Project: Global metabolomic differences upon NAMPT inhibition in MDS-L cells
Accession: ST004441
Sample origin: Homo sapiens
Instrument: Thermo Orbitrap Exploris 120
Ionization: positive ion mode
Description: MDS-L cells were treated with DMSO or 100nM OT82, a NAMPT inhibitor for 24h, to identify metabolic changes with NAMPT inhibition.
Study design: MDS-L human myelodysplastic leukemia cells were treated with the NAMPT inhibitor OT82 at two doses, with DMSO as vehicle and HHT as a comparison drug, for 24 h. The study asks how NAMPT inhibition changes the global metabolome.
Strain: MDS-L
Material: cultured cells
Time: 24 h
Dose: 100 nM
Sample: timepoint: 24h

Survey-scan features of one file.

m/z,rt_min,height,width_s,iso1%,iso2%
74.096,3.77,2.6e6,4,-,-
566.889,3.77,2.0e6,2,9,3
634.877,3.77,1.3e6,2,11,4
702.864,3.77,1.2e6,2,12,4
770.851,3.77,8.3e5,1,13,-
838.839,3.77,7.5e5,1,-,-
391.284,3.77,6.7e5,3,28,-
216.923,3.77,5.2e5,4,-,-
247.167,3.78,1.2e7,2,13,1
102.128,3.78,2.6e6,2,6,-
124.087,3.78,9.6e5,3,-,-
370.246,3.78,8.1e5,1,-,-
117.139,3.78,6.0e5,1,-,-
100.112,3.78,4.9e5,2,-,-
144.982,3.79,9.8e6,4,4,50
306.895,3.79,1.4e6,1,-,-
241.204,3.79,9.0e5,1,-,-
304.894,3.79,5.9e5,1,-,-
173.201,3.79,5.0e5,1,-,-
332.916,3.79,1.7e6,1,-,-
291.890,3.79,1.7e6,1,-,-
73.532,3.79,1.6e6,2,-,-
293.885,3.79,1.1e6,1,-,-
230.140,3.79,1.0e6,1,-,-
101.012,3.79,9.3e5,2,-,-
111.020,3.79,2.5e8,2,-,-
112.018,3.79,1.0e8,2,0,3
99.512,3.79,5.5e7,2,-,-
184.985,3.79,5.3e7,1,5,38
90.507,3.79,3.3e7,2,-,-
131.534,3.79,2.8e7,2,-,-
139.988,3.79,2.3e7,2,4,41
100.510,3.79,2.2e7,2,-,-
111.522,3.79,2.1e7,2,-,-
207.017,3.79,2.0e7,2,7,38
113.017,3.79,1.4e7,2,-,-
91.505,3.79,1.3e7,1,-,-
111.519,3.79,1.2e7,1,-,-
80.050,3.79,1.1e7,1,3,-
132.531,3.79,1.0e7,2,-,-
112.520,3.79,8.4e6,2,-,-
94.045,3.79,7.6e6,1,-,-
165.991,3.79,6.9e6,2,6,39
140.996,3.79,6.0e6,1,4,34
184.001,3.79,4.4e6,2,6,35
112.518,3.79,4.1e6,2,-,-
287.889,3.79,3.3e6,1,-,-
100.011,3.79,3.1e6,2,-,-
330.916,3.79,3.1e6,1,-,-
82.537,3.79,2.9e6,2,-,-
100.014,3.79,2.9e6,2,-,-
289.889,3.79,2.9e6,1,-,-
101.509,3.79,2.7e6,2,-,-
185.983,3.79,2.7e6,1,-,-
188.979,3.79,2.7e6,1,-,-
226.012,3.79,2.4e6,1,8,37
328.915,3.79,2.3e6,2,9,-
161.970,3.79,2.2e6,1,-,-
130.533,3.79,2.0e6,1,-,-
145.954,3.79,1.7e6,1,-,-
334.912,3.79,1.4e6,1,-,-
151.035,3.79,1.4e6,1,-,-
113.518,3.79,1.4e6,2,-,-
91.008,3.79,1.4e6,1,-,-
91.006,3.79,1.4e6,1,-,-
92.504,3.79,1.3e6,2,-,-
78.999,3.79,1.2e6,1,-,-
181.014,3.79,1.1e6,2,-,-
187.981,3.79,1.0e6,1,-,-
120.526,3.79,1.0e6,2,-,-
291.885,3.79,1.0e6,1,-,-
157.988,3.79,9.7e5,3,-,-
307.900,3.79,9.7e5,1,-,-
113.528,3.79,8.8e5,2,-,-
163.965,3.79,8.6e5,1,-,-
208.015,3.79,8.4e5,1,-,-
183.986,3.79,8.1e5,3,-,-
332.911,3.79,8.0e5,1,-,-
190.978,3.79,7.4e5,1,-,-
95.044,3.79,6.8e5,1,-,-
94.545,3.79,6.7e5,1,-,-
102.509,3.79,5.9e5,1,-,-
92.006,3.79,5.8e5,2,-,-
145.981,3.79,5.8e5,2,-,-
125.972,3.79,5.8e5,1,-,-
123.040,3.79,5.7e5,2,-,-
309.900,3.79,5.2e5,1,-,-
182.985,3.80,3.6e7,3,5,-
154.990,3.80,2.6e7,18,5,22
141.959,3.80,1.5e7,3,3,34
110.522,3.80,1.0e7,18,-,-
109.023,3.80,6.8e6,19,-,-
109.522,3.80,5.9e6,2,-,-
115.964,3.80,4.6e6,2,-,-
205.017,3.80,4.2e6,2,-,-
98.014,3.80,4.0e6,2,-,-
159.969,3.80,3.8e6,3,-,-
132.035,3.80,2.8e6,2,-,-
110.521,3.80,2.7e6,17,-,-
89.008,3.80,2.6e6,1,-,-
181.988,3.80,2.5e6,2,-,-
180.990,3.80,2.3e6,2,-,-
119.528,3.80,2.2e6,2,-,-
158.986,3.80,2.2e6,2,-,-
117.960,3.80,1.7e6,2,-,-
400.764,3.80,1.7e6,2,58,-
133.530,3.80,1.7e6,1,-,-
112.517,3.80,1.6e6,1,-,-
108.518,3.80,1.4e6,1,-,-
120.026,3.80,1.4e6,2,-,-
138.995,3.80,1.3e6,2,-,-
143.981,3.80,1.3e6,2,-,-
133.033,3.80,1.2e6,2,-,-
211.010,3.80,1.1e6,2,-,-
140.962,3.80,1.0e6,2,-,-
271.917,3.80,9.6e5,2,-,-
149.988,3.80,9.4e5,1,-,-
153.993,3.80,8.6e5,2,-,-
101.010,3.80,8.6e5,1,-,-
143.997,3.80,8.0e5,2,-,-
92.005,3.80,6.7e5,1,-,-
121.023,3.80,6.5e5,1,-,-
305.899,3.80,6.5e5,2,-,-
133.031,3.80,6.3e5,1,-,-
224.012,3.80,5.7e5,2,-,-
184.485,3.80,5.5e5,2,-,-
200.000,3.80,5.4e5,2,-,-
133.975,3.80,5.2e5,2,-,-
182.022,3.80,5.1e5,1,-,-
110.020,3.80,1.1e8,19,-,-
102.034,3.80,1.6e7,3,-,-
90.526,3.80,7.6e6,4,-,-
81.521,3.80,5.2e6,3,-,-
130.533,3.80,3.5e6,4,-,-
167.013,3.80,3.4e6,2,-,-
125.986,3.80,3.2e6,2,-,-
122.547,3.80,2.3e6,2,-,-
163.991,3.80,2.2e6,3,-,-
152.995,3.80,1.4e6,17,-,-
102.536,3.80,1.2e6,2,-,-
81.045,3.80,9.5e5,2,-,-
401.761,3.80,6.8e5,2,43,-
155.991,3.80,6.1e5,3,-,-
758.570,3.80,6.0e5,4,53,-
131.035,3.80,4.9e5,4,-,-
119.514,3.80,4.9e5,6,-,-
130.522,3.81,4.3e6,4,-,-
119.014,3.81,4.1e6,5,-,-
195.993,3.81,4.0e6,5,-,-
223.988,3.81,3.4e6,8,-,-
399.764,3.81,1.6e6,3,57,-
108.023,3.81,9.7e5,4,-,-
393.740,3.81,6.8e5,3,67,-
343.286,3.81,1.2e6,2,42,-
732.555,3.81,9.9e5,4,43,27
167.999,3.82,5.2e6,5,-,-
149.988,3.82,2.2e6,4,-,-
703.576,3.82,1.2e6,4,48,-
178.991,3.82,8.5e5,6,-,-
150.996,3.82,5.9e5,3,-,-
126.972,3.82,3.7e6,5,-,-
116.524,3.82,3.6e6,4,-,-
137.037,3.82,6.7e5,4,-,-
168.999,3.82,5.5e5,5,-,-
125.530,3.83,9.9e5,4,-,-
105.016,3.83,7.5e5,7,-,-
173.030,3.86,5.5e5,10,-,-
147.031,3.86,5.3e5,8,-,-
156.991,3.94,1.2e6,2,-,-
282.910,3.94,2.8e6,8,-,-
241.884,3.94,9.4e5,8,-,-
259.894,3.94,5.1e5,9,-,-
172.956,3.96,1.4e6,9,-,-
184.986,3.97,1.7e6,4,-,-
111.968,3.97,1.2e6,19,-,-
156.991,3.98,8.8e5,1,-,-
68.993,3.98,2.3e6,4,-,-
90.007,3.98,1.1e6,15,14,-
234.957,3.98,5.8e5,26,-,-
89.507,3.99,5.6e7,25,0,-
98.512,3.99,8.0e7,26,0,-
113.964,3.99,2.0e7,25,3,5
131.534,3.99,1.1e6,6,-,-
195.993,4.00,1.7e6,11,-,-
90.005,4.00,5.9e5,10,-,-
68.993,4.00,1.9e6,1,-,-
156.991,4.00,1.0e6,6,-,-
99.014,4.01,5.3e6,16,-,-
112.528,4.01,1.7e6,18,-,-
118.528,4.01,3.7e6,24,-,-
110.519,4.01,1.3e6,21,-,-
328.915,4.01,8.1e5,11,-,-
99.512,4.02,5.0e6,2,-,-
97.515,4.02,4.9e6,25,-,-
90.009,4.02,3.7e6,16,-,-
68.993,4.02,2.1e6,2,-,-
99.012,4.02,1.9e6,12,-,-
287.889,4.02,1.3e6,13,-,-
131.974,4.02,3.5e6,22,-,-
88.509,4.02,3.3e6,24,-,-
77.999,4.02,2.3e6,19,-,-
99.513,4.03,4.4e6,1,-,-
184.986,4.04,1.4e6,1,-,-
99.011,4.04,8.7e5,8,-,-
105.520,4.04,6.0e5,10,-,-
90.507,4.06,1.7e6,2,-,-
99.513,4.06,4.6e6,1,-,-
68.993,4.06,1.7e6,5,-,-
90.507,4.06,1.4e6,1,-,-
90.507,4.08,1.2e6,2,-,-
99.512,4.09,4.3e6,1,-,-
184.986,4.10,1.2e6,2,-,-
156.991,4.10,6.7e5,6,-,-
137.988,4.10,5.1e5,24,-,-
99.512,4.13,4.0e6,4,-,-
68.993,4.13,1.3e6,2,-,-
90.507,4.14,1.1e6,5,-,-
184.986,4.15,9.2e5,3,-,-
199.988,4.16,1.8e6,19,-,-
74.096,4.17,6.2e5,21,-,-
99.513,4.18,3.1e6,1,-,-
68.993,4.18,1.2e6,9,-,-
115.964,4.19,6.6e5,16,-,-
156.966,4.20,4.9e5,12,-,-
130.967,4.20,1.2e6,24,-,-
99.513,4.21,2.8e6,1,-,-
171.993,4.21,2.2e6,22,-,-
99.014,4.22,3.0e6,1,-,-
90.507,4.23,9.8e5,5,-,-
99.513,4.24,2.9e6,3,-,-
99.014,4.24,2.7e6,4,-,-
90.507,4.25,7.7e5,2,-,-
184.986,4.25,6.2e5,6,-,-
195.993,4.33,4.9e5,16,-,-
90.507,4.36,6.6e5,5,-,-
99.014,4.37,2.0e6,5,-,-
90.507,4.46,6.3e5,3,-,-
90.507,4.48,6.0e5,2,-,-
99.014,4.52,1.6e6,2,-,-
90.507,4.56,5.6e5,1,-,-
68.993,4.56,5.6e5,4,-,-
90.507,4.65,5.0e5,1,-,-
68.993,4.65,5.0e5,5,-,-
90.507,4.73,5.3e5,2,-,-
90.507,4.75,5.2e5,2,-,-
99.014,4.80,1.2e6,4,-,-
90.507,4.87,5.1e5,6,-,-
